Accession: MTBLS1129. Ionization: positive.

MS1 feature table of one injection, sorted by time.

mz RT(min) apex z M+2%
566.889 2.37 1.3e4 - -
708.106 2.37 1.2e4 2 -
567.090 2.37 1.1e4 - -
566.689 2.37 9.7e3 1 -
472.651 2.37 5.5e3 - -
574.478 2.37 4.8e3 - -
717.846 2.37 4.6e3 2 -
574.679 2.37 3.9e3 - -
717.594 2.37 3.8e3 2 -
574.277 2.37 3.2e3 - -
272.933 2.37 7.7e3 - -
567.290 2.37 6.1e3 - -
410.227 2.38 6.8e3 2 -
734.300 2.38 6.5e3 1 -
386.626 2.38 6.5e3 2 -
352.204 2.38 4.9e3 - -
512.282 2.38 4.5e3 2 -
335.855 2.38 4.3e3 3 -
114.091 2.39 9.6e3 - -
236.070 2.39 4.5e3 - -
435.232 2.39 4.9e3 2 -
435.483 2.39 4.3e3 - -
274.968 2.39 4.3e3 - -
534.289 2.39 4.2e3 3 -
145.001 2.39 3.8e3 - -
682.038 2.39 3.3e3 3 -
704.297 2.40 5.3e3 - -
371.627 2.40 4.7e3 2 -
437.260 2.41 4.1e3 2 -
370.204 2.41 3.4e3 3 -
130.016 2.41 3.2e3 - -
414.229 2.41 5.6e3 3 -
472.924 2.41 4.6e3 3 -
488.729 2.41 4.0e3 2 -
488.724 2.42 3.8e3 2 -
261.143 2.42 1.1e4 - -
282.903 2.42 4.3e3 - -
329.693 2.42 3.5e3 2 -
442.557 2.43 1.6e4 3 -
676.336 2.43 5.7e3 - -
676.084 2.43 3.8e3 2 -
558.290 2.43 6.1e3 - -
558.036 2.43 5.4e3 2 -
477.219 2.43 3.1e3 3 -
283.175 2.44 1.7e4 1 -
464.567 2.44 1.0e4 3 -
178.086 2.44 6.9e3 - -
686.318 2.44 1.4e4 - -
160.077 2.44 1.3e4 - -
475.916 2.44 1.1e4 3 -
362.636 2.45 7.6e3 2 -
627.325 2.45 6.2e3 2 -
381.607 2.45 3.2e3 - -
257.975 2.45 1.2e4 - -
155.155 2.45 9.5e3 1 -
504.936 2.45 5.6e3 - -
586.286 2.45 4.3e3 2 -
316.211 2.46 5.0e3 - -
271.916 2.46 4.3e3 - -
586.292 2.46 4.1e3 2 -
687.319 2.46 1.1e4 1 -
471.199 2.47 6.5e3 3 -
236.073 2.47 4.3e3 - -
169.045 2.48 7.5e3 - -
434.874 2.48 5.6e3 3 -
651.806 2.48 4.2e3 2 -
458.551 2.48 1.6e4 3 -
687.820 2.48 6.7e3 - -
449.862 2.48 3.8e3 3 -
301.120 2.49 1.3e4 - -
257.979 2.49 1.2e4 - -
461.248 2.49 3.8e3 3 -
630.560 2.49 3.5e3 2 -
477.561 2.50 9.6e3 3 -
532.889 2.50 5.8e3 3 -
507.590 2.50 4.7e3 3 -
384.770 2.50 3.9e3 2 -
630.815 2.50 3.7e3 2 -
715.835 2.50 3.3e3 2 -
760.881 2.50 2.6e4 2 -
520.240 2.50 2.4e4 3 -
779.855 2.50 1.3e4 2 -
174.022 2.50 9.1e3 - -
505.264 2.50 8.7e3 3 -
771.870 2.50 7.7e3 2 -
514.916 2.50 4.6e3 3 -
798.827 2.50 3.2e3 2 -
379.712 2.51 5.9e3 1 -
274.968 2.51 4.5e3 - -
188.919 2.52 1.2e4 - -
285.102 2.52 1.1e4 - -
88.022 2.52 7.8e3 - -
151.035 2.52 7.4e3 - -
231.908 2.52 7.1e3 - -
120.081 2.52 6.8e3 - -
605.801 2.52 6.4e3 - -
100.113 2.52 5.8e3 - -
101.950 2.52 5.0e3 - -
229.144 2.52 3.6e3 - -
269.126 2.52 2.2e4 1 -
445.243 2.52 9.3e3 3 -
188.068 2.52 6.1e3 - -
247.144 2.52 4.5e3 - -
709.836 2.52 4.3e3 - -
182.985 2.52 3.7e3 - -
667.359 2.52 3.1e3 2 -
352.203 2.53 1.6e4 2 -
585.373 2.53 1.2e4 1 -
236.070 2.53 4.2e3 - -
371.177 2.53 4.2e3 - -
293.192 2.53 3.6e3 2 -
795.325 2.53 4.0e3 2 -
552.609 2.53 3.7e3 3 -
392.676 2.54 2.5e4 2 -
392.926 2.54 2.0e4 - -
517.772 2.54 1.2e4 1 -
784.349 2.54 1.1e4 2 -
535.882 2.54 1.0e4 3 -
517.907 2.54 8.8e3 1 -
776.360 2.54 6.9e3 2 -
518.575 2.54 5.1e3 - -
530.558 2.54 4.9e3 3 -
402.163 2.54 4.8e3 2 -
803.316 2.54 4.6e3 2 -
146.059 2.54 4.6e3 - -
548.528 2.54 4.3e3 3 -
488.283 2.54 4.2e3 - -
490.210 2.54 4.1e3 3 -
402.415 2.54 4.0e3 - -
388.684 2.54 3.8e3 2 -
388.934 2.54 3.6e3 - -
617.324 2.54 3.4e3 1 -
528.556 2.54 3.2e3 3 -
417.243 2.54 3.1e3 - -
437.753 2.54 1.8e4 2 -
456.727 2.54 1.1e4 2 -
304.820 2.54 6.6e3 3 -
737.843 2.54 6.0e3 1 -
594.804 2.54 5.5e3 2 -
448.741 2.54 4.7e3 2 -
874.494 2.54 4.4e3 1 -
470.725 2.54 4.0e3 2 -
396.873 2.55 1.7e4 3 -
820.902 2.55 6.8e3 2 -
560.255 2.55 4.9e3 3 -
327.200 2.56 1.9e4 1 -
344.227 2.56 1.5e4 1 -
588.775 2.56 1.0e4 2 -
588.526 2.56 8.7e3 2 -
130.159 2.56 6.4e3 - -
507.285 2.56 5.1e3 2 -
784.696 2.56 4.9e3 3 -
656.322 2.56 4.5e3 2 -
478.207 2.56 3.5e3 3 -
258.133 2.56 3.4e3 - -
598.262 2.56 3.4e3 2 -
147.092 2.57 5.3e3 - -
392.181 2.57 3.7e3 - -
481.222 2.57 3.3e3 - -
70.013 2.58 6.2e3 - -
547.758 2.58 4.7e3 2 -
126.989 2.58 4.4e3 - -
236.992 2.58 3.3e3 - -
218.151 2.58 6.1e3 - -
463.908 2.58 4.2e3 3 -
274.965 2.58 4.0e3 - -
358.202 2.59 3.2e3 - -
282.907 2.59 4.0e3 - -
424.908 2.59 3.4e3 - -
129.979 2.59 3.4e3 - -
272.933 2.60 9.3e3 - -
471.596 2.60 7.8e3 3 -
583.276 2.60 6.3e3 1 -
461.270 2.60 5.7e3 2 -
386.732 2.60 5.4e3 - -
394.853 2.60 7.8e3 3 -
246.170 2.60 7.7e3 - -
554.287 2.60 5.0e3 - -
494.277 2.61 4.9e3 - -
494.027 2.61 4.0e3 2 -
709.934 2.61 1.6e4 - -
710.077 2.61 1.5e4 - -
710.222 2.61 1.3e4 - -
828.086 2.61 1.3e4 - -
827.921 2.61 1.1e4 3 -
709.790 2.61 1.0e4 - -
828.422 2.61 9.7e3 - -
671.782 2.61 8.9e3 2 -
710.365 2.61 7.4e3 - -
621.320 2.61 6.5e3 - -
621.445 2.61 5.7e3 - -
993.702 2.61 5.0e3 - -
993.501 2.61 4.9e3 - -
621.198 2.61 4.4e3 2 -
621.569 2.61 4.4e3 - -
554.759 2.61 4.2e3 2 -
452.730 2.61 4.2e3 2 -
710.506 2.61 4.1e3 - -
993.301 2.61 3.6e3 1 -
591.768 2.61 3.5e3 2 -
993.900 2.61 3.4e3 - -
448.188 2.62 2.3e4 3 -
671.776 2.62 1.1e4 2 -
229.133 2.62 6.3e3 1 -
460.837 2.62 5.4e3 - -
663.792 2.62 5.3e3 - -
827.754 2.62 4.6e3 1 -
516.290 2.62 4.0e3 - -
709.649 2.62 3.7e3 1 -
690.751 2.62 3.5e3 2 -
443.196 2.62 3.4e3 3 -
433.733 2.62 3.6e3 - -
498.781 2.63 9.1e3 - -
516.777 2.63 5.0e3 2 -
605.331 2.63 4.9e3 2 -
399.522 2.63 3.8e3 - -
434.237 2.63 3.8e3 - -
403.893 2.63 3.4e3 3 -
501.296 2.63 3.3e3 3 -
618.788 2.63 3.3e3 1 -
383.898 2.63 1.4e4 3 -
442.591 2.63 1.2e4 3 -
498.776 2.63 9.4e3 - -
575.341 2.63 9.2e3 2 -
498.528 2.63 8.6e3 2 -
664.370 2.63 8.4e3 3 -
430.265 2.63 6.6e3 - -
586.332 2.63 4.6e3 2 -
663.377 2.63 4.5e3 - -
608.311 2.63 4.5e3 2 -
177.138 2.63 3.8e3 - -
351.698 2.64 5.3e3 2 -
279.092 2.64 7.5e3 - -
333.700 2.64 3.6e3 - -
733.845 2.64 3.4e3 2 -
500.598 2.64 3.3e3 - -
236.999 2.64 3.2e3 - -
725.400 2.65 1.4e4 2 -
483.936 2.65 1.3e4 3 -
363.206 2.65 1.2e4 2 -
363.455 2.65 1.0e4 - -
246.170 2.65 6.7e3 - -
236.070 2.65 3.4e3 - -
762.051 2.65 4.8e3 3 -
494.777 2.65 4.8e3 - -
363.704 2.65 4.7e3 - -
736.392 2.65 4.0e3 2 -
393.208 2.66 2.0e4 1 5
391.948 2.66 4.8e3 2 -
392.199 2.66 4.4e3 - -
432.223 2.66 3.6e3 - -
388.253 2.67 2.1e4 1 -
371.228 2.67 9.3e3 1 -
325.206 2.67 4.9e3 3 -
487.305 2.67 3.8e3 2 -
473.468 2.67 3.4e3 2 -
522.262 2.67 3.2e3 3 -
519.764 2.67 1.4e4 2 -
386.872 2.67 5.8e3 - -
359.496 2.67 4.6e3 3 -
473.719 2.67 3.2e3 2 -
398.731 2.68 4.0e3 2 -
538.737 2.68 3.5e3 - -
696.323 2.68 3.2e3 - -
230.890 2.68 3.7e3 - -
387.156 2.69 5.0e3 - -
336.192 2.69 4.8e3 - -
687.320 2.69 4.8e3 2 -
282.903 2.69 4.1e3 - -
672.349 2.69 4.2e3 2 -
325.149 2.69 3.9e3 - -
220.023 2.69 3.8e3 - -
215.125 2.70 1.9e4 - -
814.917 2.70 1.0e4 2 -
433.193 2.70 1.0e4 3 -
417.450 2.70 1.0e4 2 -
417.701 2.70 8.8e3 - -
556.265 2.70 8.6e3 3 -
683.019 2.70 5.0e3 3 -
537.611 2.70 3.9e3 3 -
409.723 2.70 3.9e3 2 -
575.300 2.70 6.3e3 3 -
330.201 2.70 4.8e3 - -
274.968 2.70 3.9e3 - -
147.091 2.71 1.5e4 1 -
541.285 2.71 1.2e4 2 -
392.678 2.71 3.5e3 - -
393.757 2.71 9.0e3 2 -
437.865 2.71 5.4e3 3 -
504.587 2.71 5.1e3 3 -
526.290 2.72 5.8e3 2 -
526.540 2.72 5.6e3 - -
701.382 2.72 4.8e3 3 -
279.096 2.72 7.1e3 - -
546.291 2.73 1.6e4 2 -
272.936 2.73 1.0e4 - -
457.788 2.73 6.3e3 2 -
377.180 2.73 3.5e3 3 -
403.234 2.73 3.1e3 2 -
427.223 2.73 3.6e3 3 -
236.070 2.73 3.3e3 - -
516.309 2.73 3.2e3 2 -
417.234 2.74 5.8e3 2 -
553.293 2.74 4.0e3 - -
491.933 2.74 3.5e3 3 -
450.280 2.74 3.4e3 2 -
394.874 2.74 8.1e3 3 -
417.227 2.74 5.6e3 2 -
591.807 2.74 4.0e3 - -
556.295 2.75 1.2e4 3 -
432.280 2.75 2.6e4 1 -
437.236 2.75 1.9e4 1 -
447.565 2.75 8.2e3 3 -
415.255 2.75 7.0e3 - -
400.583 2.75 6.8e3 3 -
592.310 2.75 5.9e3 3 -
670.836 2.75 3.3e3 2 -
300.198 2.76 4.3e3 2 -
263.138 2.76 3.2e3 - -
343.130 2.77 2.2e4 - -
343.538 2.77 1.8e4 3 -
599.389 2.77 1.1e4 - -
514.802 2.77 8.0e3 2 -
525.865 2.77 7.4e3 - -
526.066 2.77 5.3e3 - -
596.647 2.77 3.6e3 3 -
656.825 2.77 3.4e3 2 -
657.084 2.78 5.9e3 - -
525.665 2.78 5.4e3 - -
526.268 2.78 3.3e3 - -
544.628 2.78 1.3e4 3 -
416.200 2.78 6.2e3 2 -
274.965 2.78 3.9e3 - -
816.437 2.78 3.6e3 2 -
425.713 2.78 3.1e3 - -
793.445 2.79 3.5e3 1 -
720.356 2.79 3.2e3 3 -
442.926 2.79 2.1e4 3 -
663.883 2.79 1.4e4 2 -
455.572 2.79 4.8e3 3 -
106.085 2.79 4.3e3 - -
615.299 2.80 4.8e3 2 -
568.047 2.80 4.0e3 2 -
756.725 2.80 3.6e3 3 -
567.798 2.80 3.2e3 2 -
422.732 2.81 6.4e3 2 -
670.891 2.81 3.5e3 2 -
328.649 2.81 3.2e3 - -
537.281 2.81 3.1e3 - -
462.256 2.81 1.8e4 - -
552.238 2.81 8.0e3 1 -
447.599 2.81 6.3e3 3 -
250.605 2.81 4.8e3 - -
513.307 2.82 3.5e3 2 -
578.306 2.82 1.1e4 3 -
434.232 2.82 5.4e3 - -
618.289 2.82 3.6e3 - -
433.981 2.83 5.0e3 2 -
231.910 2.83 6.1e3 - -
521.782 2.83 4.5e3 2 -
476.305 2.84 2.1e4 1 -
481.262 2.84 1.1e4 1 -
145.006 2.84 3.2e3 - -
471.939 2.84 5.4e3 3 -
585.811 2.84 5.3e3 2 -
498.945 2.84 3.4e3 3 -
549.810 2.84 3.4e3 - -
257.164 2.85 1.1e4 - -
376.561 2.85 8.5e3 3 -
441.268 2.85 5.6e3 - -
564.338 2.85 5.3e3 2 -
575.325 2.85 4.2e3 2 -
601.984 2.85 3.2e3 3 -
581.288 2.86 4.1e3 - -
274.968 2.86 3.8e3 - -
565.603 2.87 3.8e3 3 -
470.252 2.87 6.3e3 - -
432.781 2.87 4.4e3 2 -
452.247 2.87 3.3e3 - -
479.237 2.87 3.1e3 - -
469.750 2.88 2.6e4 - -
469.501 2.88 2.4e4 2 -
785.392 2.88 1.6e4 2 -
625.664 2.88 1.4e4 3 -
804.370 2.88 4.3e3 2 -
622.813 2.88 3.6e3 2 -
549.232 2.88 3.3e3 3 -
416.226 2.88 3.2e3 - -
393.955 2.89 1.6e4 - -
536.581 2.89 1.2e4 3 -
402.686 2.89 1.1e4 2 -
474.909 2.89 1.1e4 3 -
402.939 2.89 1.0e4 - -
360.186 2.89 9.3e3 3 -
539.778 2.89 9.1e3 2 -
623.064 2.89 4.8e3 2 -
531.792 2.89 4.5e3 2 -
452.277 2.89 3.7e3 - -
562.624 2.90 8.1e3 3 -
499.595 2.90 4.3e3 3 -
